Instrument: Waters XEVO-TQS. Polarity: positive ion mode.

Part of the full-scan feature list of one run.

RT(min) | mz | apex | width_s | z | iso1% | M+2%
6.07 | 180.237 | 1.8e7 | 12 | - | - | -
6.07 | 179.917 | 1.8e7 | 12 | - | - | -
6.07 | 145.785 | 1.8e7 | 61 | - | - | -
6.07 | 208.028 | 1.7e7 | 16 | - | - | -
6.07 | 207.836 | 1.4e7 | 14 | - | - | -
6.07 | 74.123 | 1.1e7 | 33 | - | - | -
6.07 | 147.898 | 1.1e7 | 63 | - | - | -
6.07 | 177.867 | 1.0e7 | 75 | - | - | -
6.07 | 167.558 | 1.0e7 | 12 | - | - | -
6.07 | 144.120 | 1.0e7 | 10 | - | - | -
6.07 | 148.026 | 9.6e6 | 51 | - | - | -
6.07 | 73.739 | 8.5e6 | 33 | - | - | -
6.07 | 148.346 | 7.4e6 | 14 | - | - | -
6.07 | 171.080 | 7.3e6 | 31 | - | - | -
6.07 | 55.743 | 6.9e6 | 8 | - | - | -
6.07 | 171.272 | 6.5e6 | 16 | - | - | -
6.07 | 359.718 | 6.5e6 | 16 | - | - | -
6.07 | 177.675 | 6.4e6 | 12 | - | - | -
6.07 | 178.508 | 5.7e6 | 10 | - | - | -
6.10 | 139.381 | 2.5e7 | 20 | - | - | -
6.10 | 358.886 | 2.3e7 | 24 | - | - | -
6.10 | 139.445 | 1.8e7 | 18 | - | - | -
6.10 | 360.743 | 1.7e7 | 24 | - | - | -
6.10 | 100.124 | 1.6e7 | 41 | - | - | -
6.10 | 167.493 | 1.5e7 | 16 | - | - | -
6.10 | 280.514 | 1.3e7 | 90 | - | - | -
6.10 | 361.319 | 1.3e7 | 24 | - | - | -
6.10 | 359.590 | 1.2e7 | 12 | - | - | -
6.10 | 207.644 | 1.1e7 | 10 | - | - | -
6.10 | 760.689 | 1.1e7 | 16 | - | - | -
6.10 | 147.962 | 9.6e6 | 51 | - | - | -
6.10 | 207.580 | 9.4e6 | 10 | - | - | -
6.10 | 55.871 | 9.4e6 | 8 | - | - | -
6.10 | 144.056 | 8.9e6 | 10 | - | - | -
6.10 | 100.445 | 8.5e6 | 10 | - | - | -
6.10 | 361.511 | 8.5e6 | 22 | - | - | -
6.10 | 295.433 | 8.4e6 | 10 | - | - | -
6.10 | 148.282 | 8.3e6 | 47 | - | - | -
6.13 | 139.317 | 3.7e7 | 18 | - | - | -
6.13 | 138.548 | 2.5e7 | 18 | - | - | -
6.13 | 759.921 | 2.3e7 | 12 | - | - | -
6.13 | 759.985 | 2.2e7 | 12 | - | - | -
6.13 | 760.241 | 2.2e7 | 12 | - | - | -
6.13 | 760.049 | 2.1e7 | 14 | - | - | -
6.13 | 760.113 | 2.0e7 | 18 | - | - | -
6.13 | 760.369 | 1.8e7 | 12 | - | - | -
6.13 | 760.177 | 1.8e7 | 14 | - | - | -
6.13 | 359.334 | 1.7e7 | 24 | - | - | -
6.13 | 760.305 | 1.7e7 | 16 | - | - | -
6.13 | 138.484 | 1.7e7 | 20 | - | - | -
6.13 | 359.462 | 1.7e7 | 24 | - | - | -
6.13 | 208.284 | 1.6e7 | 12 | - | - | -
6.13 | 100.316 | 1.5e7 | 18 | - | - | -
6.13 | 760.433 | 1.5e7 | 12 | - | - | -
6.13 | 99.996 | 1.4e7 | 41 | - | - | -
6.13 | 760.561 | 1.3e7 | 14 | - | - | -
6.13 | 359.526 | 1.3e7 | 27 | - | - | -
6.13 | 327.704 | 1.2e7 | 10 | - | - | -
6.13 | 139.509 | 1.1e7 | 14 | - | - | -
6.13 | 147.706 | 1.0e7 | 49 | - | - | -
6.13 | 148.154 | 9.9e6 | 53 | - | - | -
6.13 | 166.405 | 9.0e6 | 14 | - | - | -
6.13 | 138.420 | 8.4e6 | 12 | - | - | -
6.13 | 171.592 | 6.3e6 | 16 | - | - | -
6.17 | 760.497 | 1.3e7 | 12 | - | - | -
6.20 | 97.883 | 2.4e7 | 8 | - | - | -
6.20 | 98.139 | 2.2e7 | 8 | - | - | -
6.20 | 358.694 | 2.2e7 | 20 | - | - | -
6.20 | 361.063 | 2.1e7 | 16 | - | - | -
6.20 | 97.627 | 1.9e7 | 8 | - | - | -
6.20 | 97.819 | 1.9e7 | 8 | - | - | -
6.20 | 361.191 | 1.5e7 | 18 | - | - | -
6.20 | 361.255 | 1.4e7 | 24 | - | - | -
6.24 | 326.807 | 7.2e7 | 16 | - | - | -
6.24 | 326.936 | 7.1e7 | 16 | - | - | -
6.24 | 326.871 | 7.1e7 | 14 | - | - | -
6.24 | 327.064 | 7.0e7 | 16 | - | - | -
6.24 | 327.000 | 7.0e7 | 16 | - | - | -
6.24 | 326.743 | 6.4e7 | 16 | - | - | -
6.24 | 327.256 | 6.1e7 | 18 | - | - | -
6.27 | 524.263 | 1.0e8 | 8 | - | - | -
6.27 | 327.128 | 6.8e7 | 16 | - | - | -
6.30 | 657.618 | 1.3e8 | 8 | - | - | -
6.30 | 447.498 | 1.3e8 | 6 | - | - | -
6.30 | 789.433 | 1.3e8 | 6 | - | - | -
6.30 | 655.762 | 1.3e8 | 8 | - | - | -
6.30 | 745.453 | 1.3e8 | 6 | - | - | -
6.30 | 447.306 | 1.3e8 | 6 | - | - | -
6.30 | 447.434 | 1.3e8 | 6 | - | - | -
6.30 | 447.370 | 1.3e8 | 6 | - | - | -
6.30 | 745.517 | 1.3e8 | 6 | - | - | -
6.30 | 447.562 | 1.3e8 | 6 | - | - | -
6.30 | 745.581 | 1.3e8 | 6 | - | - | -
6.30 | 447.626 | 1.2e8 | 6 | - | - | -
6.30 | 447.242 | 1.2e8 | 6 | - | - | -
6.30 | 787.833 | 1.2e8 | 8 | - | - | -
6.30 | 789.561 | 1.2e8 | 6 | - | - | -
6.30 | 745.645 | 1.2e8 | 6 | - | - | -
6.30 | 745.709 | 1.1e8 | 6 | - | - | -
6.30 | 743.788 | 1.1e8 | 6 | - | - | -
6.30 | 447.178 | 1.1e8 | 6 | - | - | -
6.30 | 447.690 | 1.1e8 | 6 | - | - | -
6.30 | 789.625 | 1.1e8 | 6 | - | - | -
6.30 | 447.114 | 1.1e8 | 6 | - | - | -
6.30 | 447.818 | 1.0e8 | 6 | - | - | -
6.30 | 447.754 | 1.0e8 | 6 | - | - | -
6.30 | 745.901 | 1.0e8 | 6 | - | - | -
6.30 | 789.690 | 9.8e7 | 10 | - | - | -
6.30 | 446.858 | 9.4e7 | 6 | - | - | -
6.30 | 745.837 | 9.2e7 | 6 | - | - | -
6.30 | 745.965 | 8.4e7 | 6 | - | - | -
6.30 | 790.074 | 7.0e7 | 6 | - | - | -
6.30 | 790.010 | 7.0e7 | 10 | - | - | -
6.34 | 513.187 | 1.3e8 | 8 | - | - | -
6.34 | 535.466 | 1.2e8 | 8 | - | - | -
6.34 | 513.122 | 1.2e8 | 8 | - | - | -
6.34 | 513.891 | 1.2e8 | 10 | - | - | -
6.34 | 535.530 | 1.1e8 | 8 | - | - | -
6.34 | 535.594 | 1.1e8 | 8 | - | - | -
6.34 | 833.798 | 9.9e7 | 8 | - | - | -
6.34 | 474.452 | 8.2e7 | 14 | - | - | -
6.34 | 473.684 | 5.5e7 | 14 | - | - | -
6.34 | 126.189 | 4.6e7 | 16 | - | - | -
6.34 | 126.125 | 4.3e7 | 33 | - | - | -
6.37 | 167.045 | 1.3e8 | 39 | - | - | -
6.41 | 166.981 | 1.3e8 | 41 | - | - | -
6.41 | 166.853 | 1.3e8 | 39 | - | - | -
6.41 | 166.917 | 1.3e8 | 41 | - | - | -
6.41 | 166.789 | 1.3e8 | 41 | - | - | -
6.41 | 167.109 | 1.3e8 | 39 | - | - | -
6.41 | 167.173 | 1.3e8 | 41 | - | - | -
6.41 | 166.725 | 1.2e8 | 39 | - | - | -
6.41 | 167.237 | 1.2e8 | 35 | - | - | -
6.41 | 166.661 | 1.1e8 | 31 | - | - | -
6.41 | 167.301 | 1.1e8 | 22 | - | - | -
6.41 | 166.597 | 1.1e8 | 31 | - | - | -
6.41 | 166.533 | 9.3e7 | 33 | - | - | -
6.41 | 167.429 | 7.7e7 | 18 | - | - | -
6.41 | 474.644 | 7.1e7 | 8 | - | - | -
6.41 | 474.709 | 6.7e7 | 8 | - | - | -
6.41 | 138.676 | 6.3e7 | 20 | - | - | -
6.41 | 167.493 | 5.2e7 | 12 | - | - | -
6.41 | 138.612 | 5.1e7 | 20 | - | - | -
6.41 | 97.755 | 1.8e7 | 20 | - | - | -
6.44 | 139.125 | 8.1e7 | 18 | - | - | -
6.44 | 138.804 | 7.7e7 | 18 | - | - | -
6.44 | 138.933 | 7.2e7 | 24 | - | - | -
6.44 | 139.061 | 7.1e7 | 22 | - | - | -
6.44 | 139.189 | 6.9e7 | 22 | - | - | -
6.44 | 138.997 | 6.9e7 | 24 | - | - | -
6.44 | 208.156 | 6.8e7 | 12 | - | - | -
6.44 | 138.869 | 6.8e7 | 20 | - | - | -
6.44 | 138.740 | 6.6e7 | 22 | - | - | -
6.44 | 139.317 | 6.6e7 | 12 | - | - | -
6.44 | 208.028 | 6.5e7 | 12 | - | - | -
6.44 | 207.964 | 6.5e7 | 12 | - | - | -
6.44 | 207.900 | 6.5e7 | 12 | - | - | -
6.44 | 208.220 | 6.3e7 | 12 | - | - | -
6.44 | 208.348 | 6.1e7 | 12 | - | - | -
6.44 | 139.253 | 6.1e7 | 20 | - | - | -
6.44 | 208.284 | 6.1e7 | 12 | - | - | -
6.44 | 207.772 | 6.1e7 | 12 | - | - | -
6.44 | 207.836 | 5.9e7 | 12 | - | - | -
6.44 | 208.412 | 5.6e7 | 12 | - | - | -
6.44 | 207.708 | 5.4e7 | 12 | - | - | -
6.44 | 207.644 | 5.2e7 | 12 | - | - | -
6.44 | 139.381 | 4.6e7 | 12 | - | - | -
6.44 | 138.548 | 4.4e7 | 14 | - | - | -
6.44 | 208.476 | 4.2e7 | 12 | - | - | -
6.44 | 207.580 | 3.9e7 | 12 | - | - | -
6.44 | 139.445 | 3.7e7 | 12 | - | - | -
6.44 | 180.173 | 3.5e7 | 10 | - | - | -
6.44 | 296.970 | 3.5e7 | 12 | - | - | -
6.44 | 297.034 | 3.5e7 | 12 | - | - | -
6.44 | 180.109 | 3.5e7 | 8 | - | - | -
6.44 | 296.841 | 3.4e7 | 12 | - | - | -
6.44 | 296.777 | 3.4e7 | 12 | - | - | -
6.44 | 179.981 | 3.3e7 | 8 | - | - | -
6.44 | 180.045 | 3.3e7 | 10 | - | - | -
6.44 | 138.484 | 3.3e7 | 12 | - | - | -
6.44 | 167.558 | 3.3e7 | 12 | - | - | -
6.44 | 179.917 | 3.3e7 | 8 | - | - | -
6.44 | 296.713 | 3.3e7 | 12 | - | - | -
6.44 | 296.906 | 3.2e7 | 12 | - | - | -
6.44 | 180.237 | 3.2e7 | 8 | - | - | -
6.44 | 179.725 | 3.2e7 | 8 | - | - | -
6.44 | 179.789 | 3.1e7 | 8 | - | - | -
6.44 | 208.541 | 3.1e7 | 8 | - | - | -
6.44 | 179.853 | 3.1e7 | 8 | - | - | -
6.44 | 180.365 | 2.9e7 | 8 | - | - | -
6.44 | 297.226 | 2.9e7 | 12 | - | - | -
6.44 | 180.301 | 2.8e7 | 8 | - | - | -
6.44 | 296.649 | 2.7e7 | 12 | - | - | -
6.44 | 297.354 | 2.7e7 | 8 | - | - | -
6.44 | 296.585 | 2.5e7 | 12 | - | - | -
6.44 | 179.660 | 2.4e7 | 8 | - | - | -
6.44 | 144.184 | 2.4e7 | 8 | - | - | -
6.44 | 297.418 | 2.3e7 | 10 | - | - | -
6.44 | 180.429 | 2.3e7 | 8 | - | - | -
6.44 | 139.509 | 2.1e7 | 8 | - | - | -
6.44 | 179.596 | 2.1e7 | 8 | - | - | -
6.44 | 296.521 | 1.7e7 | 8 | - | - | -
6.44 | 326.679 | 1.6e7 | 12 | - | - | -
6.47 | 167.365 | 1.0e8 | 20 | - | - | -
6.47 | 166.469 | 6.5e7 | 24 | - | - | -
6.47 | 208.092 | 6.4e7 | 12 | - | - | -
6.47 | 297.098 | 3.4e7 | 12 | - | - | -
6.47 | 166.405 | 3.2e7 | 12 | - | - | -
6.47 | 297.162 | 3.0e7 | 10 | - | - | -
6.47 | 144.120 | 2.0e7 | 8 | - | - | -
6.47 | 126.381 | 1.9e7 | 12 | - | - | -
6.47 | 327.384 | 1.5e7 | 12 | - | - | -
6.51 | 126.317 | 2.2e7 | 18 | - | - | -
6.54 | 488.218 | 1.1e8 | 8 | - | - | -
6.54 | 488.346 | 1.1e8 | 8 | - | - | -
6.54 | 488.025 | 1.1e8 | 8 | - | - | -
6.54 | 488.153 | 1.1e8 | 8 | - | - | -
6.54 | 488.089 | 1.1e8 | 8 | - | - | -
6.54 | 488.282 | 1.1e8 | 8 | - | - | -
6.54 | 487.961 | 1.1e8 | 8 | - | - | -
6.54 | 487.897 | 1.0e8 | 8 | - | - | -
6.54 | 488.410 | 9.4e7 | 8 | - | - | -
6.54 | 488.666 | 9.2e7 | 10 | - | - | -
6.54 | 487.833 | 9.2e7 | 8 | - | - | -
6.54 | 488.474 | 9.0e7 | 8 | - | - | -
6.54 | 487.769 | 8.6e7 | 8 | - | - | -
6.54 | 488.794 | 8.1e7 | 10 | - | - | -
6.54 | 488.602 | 8.0e7 | 8 | - | - | -
6.54 | 488.538 | 7.9e7 | 8 | - | - | -
6.54 | 488.730 | 7.7e7 | 10 | - | - | -
6.54 | 487.705 | 6.5e7 | 8 | - | - | -
6.54 | 488.858 | 6.2e7 | 10 | - | - | -
6.54 | 488.922 | 6.1e7 | 10 | - | - | -
6.61 | 288.133 | 1.3e8 | 6 | - | - | -
6.61 | 288.325 | 1.3e8 | 8 | - | - | -
6.61 | 288.261 | 1.3e8 | 6 | - | - | -
6.61 | 288.197 | 1.3e8 | 6 | - | - | -
6.61 | 288.453 | 1.3e8 | 6 | - | - | -
6.61 | 288.389 | 1.3e8 | 6 | - | - | -
6.61 | 288.518 | 1.2e8 | 6 | - | - | -
6.61 | 288.005 | 1.1e8 | 6 | - | - | -
6.61 | 288.069 | 1.1e8 | 6 | - | - | -
6.61 | 287.941 | 1.1e8 | 6 | - | - | -
6.61 | 288.582 | 1.1e8 | 6 | - | - | -
6.61 | 287.877 | 1.0e8 | 6 | - | - | -
6.61 | 288.646 | 8.6e7 | 8 | - | - | -
6.61 | 287.813 | 8.1e7 | 6 | - | - | -
6.61 | 125.869 | 4.9e7 | 16 | - | - | -
6.61 | 125.997 | 4.7e7 | 33 | - | - | -
6.61 | 125.933 | 4.7e7 | 33 | - | - | -
6.61 | 126.061 | 4.5e7 | 33 | - | - | -
6.61 | 125.805 | 4.3e7 | 33 | - | - | -
6.61 | 125.676 | 4.0e7 | 33 | - | - | -
6.61 | 125.740 | 3.9e7 | 33 | - | - | -
6.61 | 125.612 | 3.8e7 | 12 | - | - | -
6.61 | 126.253 | 3.6e7 | 33 | - | - | -
6.61 | 125.548 | 3.3e7 | 20 | - | - | -
6.61 | 97.947 | 2.2e7 | 20 | - | - | -
6.61 | 98.011 | 2.1e7 | 18 | - | - | -
6.61 | 97.691 | 1.8e7 | 8 | - | - | -
6.61 | 97.627 | 1.8e7 | 8 | - | - | -
6.64 | 446.986 | 5.5e7 | 8 | - | - | -
6.64 | 447.242 | 5.4e7 | 8 | - | - | -
6.64 | 447.050 | 5.2e7 | 8 | - | - | -
6.64 | 446.922 | 5.1e7 | 6 | - | - | -
6.64 | 447.114 | 5.0e7 | 8 | - | - | -
6.64 | 447.370 | 4.9e7 | 8 | - | - | -
6.64 | 447.306 | 4.9e7 | 8 | - | - | -
6.64 | 278.593 | 3.5e7 | 33 | - | - | -
6.64 | 125.484 | 2.4e7 | 12 | - | - | -
6.64 | 255.861 | 2.1e7 | 20 | - | - | -
6.64 | 278.529 | 1.8e7 | 12 | - | - | -
6.71 | 656.850 | 1.0e8 | 24 | - | - | -
6.71 | 654.994 | 9.7e7 | 31 | - | - | -
6.71 | 654.866 | 9.6e7 | 31 | - | - | -
6.71 | 656.722 | 9.3e7 | 18 | - | - | -
6.71 | 656.914 | 9.1e7 | 18 | - | - | -
6.71 | 656.786 | 9.1e7 | 24 | - | - | -
6.71 | 656.594 | 9.0e7 | 24 | - | - | -
6.71 | 654.674 | 8.9e7 | 18 | - | - | -
6.71 | 656.658 | 8.8e7 | 18 | - | - | -
6.71 | 657.106 | 8.7e7 | 18 | - | - | -
6.71 | 656.530 | 8.6e7 | 33 | - | - | -
6.71 | 655.122 | 8.6e7 | 31 | - | - | -
6.71 | 657.042 | 8.5e7 | 18 | - | - | -
6.71 | 654.610 | 8.5e7 | 18 | - | - | -
6.71 | 656.978 | 8.3e7 | 18 | - | - | -
6.71 | 655.186 | 8.0e7 | 31 | - | - | -
6.71 | 654.545 | 7.9e7 | 18 | - | - | -
6.71 | 657.170 | 7.6e7 | 18 | - | - | -
6.71 | 655.250 | 7.5e7 | 33 | - | - | -
6.71 | 655.314 | 7.4e7 | 18 | - | - | -
6.71 | 656.466 | 7.0e7 | 33 | - | - | -
6.71 | 655.442 | 6.8e7 | 14 | - | - | -
6.71 | 654.481 | 6.5e7 | 18 | - | - | -
6.71 | 655.378 | 6.4e7 | 16 | - | - | -
6.71 | 657.298 | 6.3e7 | 18 | - | - | -
6.71 | 656.402 | 6.0e7 | 18 | - | - | -
6.71 | 657.426 | 5.9e7 | 16 | - | - | -
6.71 | 657.362 | 5.6e7 | 18 | - | - | -
6.71 | 654.418 | 5.0e7 | 16 | - | - | -
6.71 | 655.762 | 4.9e7 | 16 | - | - | -
6.71 | 656.338 | 4.6e7 | 18 | - | - | -
6.71 | 655.954 | 4.5e7 | 16 | - | - | -
6.71 | 655.890 | 4.4e7 | 16 | - | - | -
6.71 | 656.274 | 4.1e7 | 18 | - | - | -
6.71 | 656.018 | 3.9e7 | 18 | - | - | -
6.71 | 656.082 | 3.8e7 | 18 | - | - | -
6.71 | 656.146 | 3.5e7 | 18 | - | - | -
6.71 | 658.643 | 3.1e7 | 14 | - | - | -
6.71 | 658.835 | 2.7e7 | 14 | - | - | -
6.71 | 654.353 | 2.6e7 | 14 | - | - | -
6.71 | 658.003 | 2.6e7 | 14 | - | - | -
6.71 | 659.027 | 2.4e7 | 14 | - | - | -
6.71 | 658.387 | 2.3e7 | 14 | - | - | -
6.71 | 658.323 | 2.0e7 | 14 | - | - | -
6.75 | 567.926 | 1.3e8 | 8 | - | - | -
6.75 | 568.566 | 1.3e8 | 8 | - | - | -
6.75 | 568.630 | 1.3e8 | 8 | - | - | -
6.75 | 567.862 | 1.3e8 | 8 | - | - | -
6.75 | 521.125 | 1.3e8 | 8 | - | - | -
6.75 | 568.886 | 1.3e8 | 8 | - | - | -
6.75 | 568.758 | 1.3e8 | 8 | - | - | -
6.75 | 568.822 | 1.3e8 | 8 | - | - | -
6.75 | 568.950 | 1.2e8 | 8 | - | - | -
6.75 | 567.797 | 1.2e8 | 8 | - | - | -
6.75 | 657.234 | 6.7e7 | 18 | - | - | -
6.75 | 655.634 | 5.9e7 | 14 | - | - | -
6.75 | 655.570 | 5.9e7 | 14 | - | - | -
6.75 | 655.506 | 5.8e7 | 16 | - | - | -
6.75 | 657.490 | 5.6e7 | 16 | - | - | -
6.75 | 657.618 | 5.6e7 | 14 | - | - | -
6.75 | 657.554 | 5.4e7 | 16 | - | - | -
6.75 | 655.826 | 5.3e7 | 16 | - | - | -
6.75 | 655.698 | 5.2e7 | 16 | - | - | -
6.75 | 657.682 | 5.0e7 | 14 | - | - | -
6.75 | 657.747 | 4.4e7 | 14 | - | - | -
6.75 | 363.496 | 4.3e7 | 16 | - | - | -
6.75 | 657.811 | 3.7e7 | 14 | - | - | -
6.75 | 657.939 | 3.0e7 | 14 | - | - | -
6.75 | 658.771 | 2.9e7 | 14 | - | - | -
6.75 | 658.707 | 2.7e7 | 14 | - | - | -
6.75 | 658.899 | 2.6e7 | 14 | - | - | -
6.75 | 658.963 | 2.3e7 | 14 | - | - | -
6.75 | 658.195 | 2.1e7 | 14 | - | - | -
6.75 | 658.259 | 2.0e7 | 14 | - | - | -
6.75 | 659.219 | 1.7e7 | 14 | - | - | -
6.78 | 521.318 | 1.1e8 | 8 | - | - | -
6.78 | 521.510 | 8.8e7 | 8 | - | - | -
6.78 | 363.432 | 5.5e7 | 16 | - | - | -
6.78 | 358.245 | 4.9e7 | 14 | - | - | -
6.78 | 279.489 | 4.1e7 | 33 | - | - | -
6.78 | 279.553 | 3.8e7 | 33 | - | - | -
6.78 | 657.874 | 3.5e7 | 14 | - | - | -
6.78 | 363.560 | 3.5e7 | 16 | - | - | -
6.78 | 279.617 | 3.1e7 | 33 | - | - | -
6.78 | 658.579 | 2.9e7 | 14 | - | - | -
6.78 | 658.515 | 2.7e7 | 14 | - | - | -
6.78 | 279.681 | 2.1e7 | 31 | - | - | -
6.81 | 358.181 | 3.4e7 | 12 | - | - | -
6.81 | 208.156 | 3.3e7 | 10 | - | - | -
6.81 | 358.117 | 2.6e7 | 10 | - | - | -
6.81 | 363.624 | 2.6e7 | 14 | - | - | -
6.81 | 658.067 | 2.5e7 | 14 | - | - | -
6.81 | 207.708 | 2.5e7 | 10 | - | - | -
6.81 | 358.053 | 2.3e7 | 8 | - | - | -
6.81 | 363.752 | 2.0e7 | 14 | - | - | -
6.81 | 253.492 | 1.8e7 | 14 | - | - | -
6.85 | 147.450 | 1.2e8 | 16 | - | - | -
6.85 | 146.169 | 7.1e7 | 12 | - | - | -
6.85 | 145.657 | 6.1e7 | 12 | - | - | -
6.85 | 208.220 | 3.2e7 | 10 | - | - | -
6.85 | 147.706 | 3.1e7 | 18 | - | - | -
6.85 | 207.836 | 3.1e7 | 10 | - | - | -
6.85 | 208.028 | 3.1e7 | 10 | - | - | -
6.85 | 148.026 | 3.0e7 | 14 | - | - | -
6.85 | 208.348 | 3.0e7 | 10 | - | - | -
6.85 | 207.964 | 2.7e7 | 10 | - | - | -
6.85 | 265.466 | 2.6e7 | 18 | - | - | -
6.85 | 265.530 | 2.6e7 | 18 | - | - | -
6.85 | 207.644 | 2.2e7 | 10 | - | - | -
6.85 | 144.056 | 2.2e7 | 10 | - | - | -
6.85 | 616.710 | 2.2e7 | 20 | - | - | -
6.85 | 363.688 | 2.1e7 | 14 | - | - | -
6.88 | 147.386 | 1.3e8 | 61 | - | - | -
6.88 | 146.425 | 1.3e8 | 39 | - | - | -
6.88 | 144.376 | 1.3e8 | 41 | - | - | -
6.88 | 145.529 | 1.0e8 | 14 | - | - | -
6.88 | 146.361 | 9.2e7 | 20 | - | - | -
6.88 | 144.312 | 8.9e7 | 14 | - | - | -
6.88 | 146.297 | 7.8e7 | 12 | - | - | -
6.88 | 146.233 | 6.4e7 | 14 | - | - | -
6.88 | 145.593 | 6.4e7 | 14 | - | - | -
6.88 | 146.105 | 6.3e7 | 14 | - | - | -
6.88 | 145.913 | 6.1e7 | 12 | - | - | -
6.88 | 145.785 | 6.0e7 | 14 | - | - | -
6.88 | 145.849 | 5.9e7 | 14 | - | - | -
6.88 | 146.041 | 5.8e7 | 14 | - | - | -
6.88 | 145.977 | 5.8e7 | 14 | - | - | -
6.88 | 145.721 | 5.7e7 | 14 | - | - | -
